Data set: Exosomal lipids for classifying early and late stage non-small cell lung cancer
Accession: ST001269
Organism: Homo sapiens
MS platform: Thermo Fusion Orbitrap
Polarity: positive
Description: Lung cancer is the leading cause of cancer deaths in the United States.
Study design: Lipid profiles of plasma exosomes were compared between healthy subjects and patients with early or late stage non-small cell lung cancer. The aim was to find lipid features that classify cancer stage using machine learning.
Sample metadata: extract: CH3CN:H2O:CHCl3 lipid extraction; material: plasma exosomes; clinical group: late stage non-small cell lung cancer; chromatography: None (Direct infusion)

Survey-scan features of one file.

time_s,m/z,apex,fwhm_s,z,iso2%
461,173.449,4.1e5,220,-,-
461,337.235,2.3e5,339,-,-
461,740.464,1.9e5,38,-,-
466,905.836,8.8e5,38,-,-
466,417.369,2.9e5,220,-,-
466,916.806,2.5e5,118,-,-
472,463.146,2.2e5,247,-,-
472,739.650,1.8e5,32,-,-
472,446.260,1.7e5,86,-,-
477,875.789,4.1e6,43,-,-
477,921.730,7.3e5,86,-,-
477,895.714,4.9e5,32,-,-
477,614.484,1.9e5,65,-,-
477,633.507,1.9e5,102,-,-
477,604.370,1.9e5,43,-,-
483,538.431,2.3e5,81,-,-
488,261.185,2.2e5,274,-,-
488,591.430,1.9e5,65,-,-
493,699.406,2.0e5,97,-,-
504,278.186,1.8e5,43,-,-
509,940.807,4.7e5,124,-,-
509,225.148,2.0e5,177,-,-
509,534.312,2.0e5,75,-,-
509,627.539,1.9e5,65,-,-
515,583.377,2.4e5,70,-,-
515,504.328,2.1e5,134,-,-
515,557.413,2.0e5,48,-,-
515,689.492,1.9e5,75,-,-
520,905.836,8.2e5,70,-,-
520,645.466,2.7e5,296,-,-
520,914.817,2.1e5,97,-,-
526,909.787,2.6e5,86,-,-
526,470.296,2.2e5,43,-,-
526,538.539,1.9e5,43,-,-
531,875.789,4.0e6,54,-,-
531,891.684,2.9e5,328,-,-
531,633.507,1.7e5,65,-,-
536,549.918,2.3e5,54,-,-
536,790.623,2.0e5,54,-,-
542,654.515,2.0e5,38,-,-
547,881.756,6.1e5,22,-,-
547,895.715,5.1e5,124,-,-
547,537.572,2.1e5,97,-,-
552,608.473,2.4e5,75,-,-
558,490.286,2.2e5,97,-,-
558,434.285,2.1e5,54,-,-
563,670.510,2.1e5,97,-,-
569,931.852,2.4e5,59,-,-
569,658.510,2.0e5,48,-,-
569,690.427,1.8e5,48,-,-
585,881.756,6.7e5,48,-,-
585,645.466,2.3e5,22,-,-
590,225.148,2.0e5,32,-,-
590,933.867,1.9e5,70,-,-
595,251.164,2.7e5,70,-,-
595,704.009,2.6e5,86,-,-
595,237.185,2.1e5,38,-,-
601,877.805,2.3e6,22,-,-
601,621.540,2.4e5,38,-,-
606,222.157,2.1e5,65,-,-
